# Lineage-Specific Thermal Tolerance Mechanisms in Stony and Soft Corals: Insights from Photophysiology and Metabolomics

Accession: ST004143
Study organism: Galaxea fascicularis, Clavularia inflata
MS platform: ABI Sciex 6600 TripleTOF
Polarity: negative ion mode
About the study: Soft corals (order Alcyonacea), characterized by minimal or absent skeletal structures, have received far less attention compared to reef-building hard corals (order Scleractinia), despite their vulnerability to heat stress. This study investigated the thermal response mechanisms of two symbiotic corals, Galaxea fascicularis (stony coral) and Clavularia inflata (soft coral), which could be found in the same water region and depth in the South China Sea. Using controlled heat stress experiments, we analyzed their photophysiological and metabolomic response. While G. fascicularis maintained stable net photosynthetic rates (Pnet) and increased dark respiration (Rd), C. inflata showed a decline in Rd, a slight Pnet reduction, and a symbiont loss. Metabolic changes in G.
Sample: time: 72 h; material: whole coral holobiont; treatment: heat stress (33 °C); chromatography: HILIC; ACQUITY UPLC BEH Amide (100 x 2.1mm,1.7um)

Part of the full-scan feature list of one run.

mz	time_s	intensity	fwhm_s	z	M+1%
257.212	124	7.7e5	20	-	-
188.021	124	6.7e5	8	-	-
103.017	124	6.5e5	9	-	-
132.032	124	6.1e5	8	-	-
214.018	125	3.1e6	15	-	-
121.030	125	2.1e6	16	-	-
293.212	125	1.2e6	23	-	-
334.211	125	8.4e5	20	-	-
295.228	125	8.3e5	19	-	-
393.192	126	3.3e6	14	1	28
581.366	126	1.4e6	4	-	-
554.347	126	1.4e6	6	-	-
156.057	126	8.2e5	44	-	-
162.056	126	8.0e5	15	-	-
234.016	126	7.3e5	26	-	-
649.309	126	7.1e5	5	-	-
212.956	126	5.6e5	9	-	-
381.265	126	5.5e5	8	-	-
94.981	126	5.9e6	18	-	-
135.945	126	4.0e6	52	-	-
157.087	126	2.6e6	13	-	-
421.273	126	1.5e6	8	-	-
640.471	126	8.6e5	11	-	-
556.345	126	8.1e5	3	-	-
839.495	126	8.0e5	15	-	-
214.989	126	7.4e5	14	-	-
864.622	126	5.2e5	7	-	-
492.310	127	2.0e6	10	-	-
927.512	127	1.1e6	44	1	59
86.001	127	1.0e6	30	-	-
95.014	127	9.9e5	71	-	-
506.325	127	7.4e5	13	-	-
813.584	127	7.0e5	14	-	-
810.579	127	6.6e5	6	-	-
165.019	127	5.5e5	4	-	-
236.984	127	4.8e5	9	-	-
230.997	128	3.3e6	22	-	-
523.256	128	2.2e6	9	1	36
136.943	128	1.7e6	80	-	-
247.008	128	1.5e6	17	-	-
739.432	128	1.2e6	9	1	38
105.019	128	9.4e5	22	-	-
931.542	128	8.4e5	19	-	-
879.501	128	7.9e5	15	-	-
478.294	128	7.4e5	7	-	-
267.197	128	7.4e5	18	-	-
150.032	128	6.2e5	16	-	-
248.080	128	1.5e6	7	-	-
123.082	128	1.1e6	16	-	-
243.197	128	1.1e6	15	-	-
173.058	128	4.9e5	5	-	-
525.271	129	1.7e6	16	1	35
167.071	129	1.4e6	17	-	-
231.016	129	1.2e6	24	-	-
559.473	129	8.0e5	9	-	-
260.023	129	7.2e5	14	-	-
152.035	129	6.7e5	20	-	-
73.029	129	6.0e5	11	-	-
226.072	129	5.7e5	8	-	-
493.314	129	5.6e5	5	-	-
251.052	129	5.2e5	8	-	-
887.622	130	6.5e5	13	-	-
931.614	130	5.9e5	9	-	-
884.604	130	5.5e5	9	-	-
304.812	130	7.9e5	20	-	-
183.042	130	7.1e5	32	-	-
139.015	130	6.2e5	7	-	-
793.516	130	5.8e5	9	-	-
135.020	131	6.9e6	40	-	-
405.040	131	4.5e6	18	1	23
233.013	131	3.0e6	19	-	-
814.606	131	2.7e6	5	1	49
172.958	131	1.2e6	16	-	-
86.001	131	1.0e6	12	-	-
294.119	131	7.9e5	5	-	-
1019.535	131	6.2e5	4	-	-
824.587	131	6.0e5	3	-	-
147.068	131	5.3e5	5	-	-
160.015	131	5.1e5	6	-	-
999.561	132	1.7e6	5	1	39
796.590	132	1.6e6	13	1	69
620.430	132	1.0e6	8	-	-
198.078	132	5.8e5	7	-	-
151.015	132	5.7e5	6	-	-
311.296	132	5.1e5	8	-	-
997.556	132	6.1e6	5	-	-
857.605	132	1.5e6	8	-	-
172.007	132	1.4e6	4	-	-
303.072	132	1.0e6	7	-	-
355.191	132	9.0e5	15	-	-
112.040	132	8.0e5	41	-	-
189.053	132	6.9e5	6	-	-
309.134	133	8.7e6	16	1	18
408.040	133	6.1e6	20	1	22
208.048	133	2.2e6	9	-	-
263.023	133	8.9e5	21	-	-
389.197	133	6.4e5	13	-	-
112.004	133	4.9e5	7	-	-
1013.550	133	4.8e5	4	-	-
281.249	134	1.1e6	16	-	-
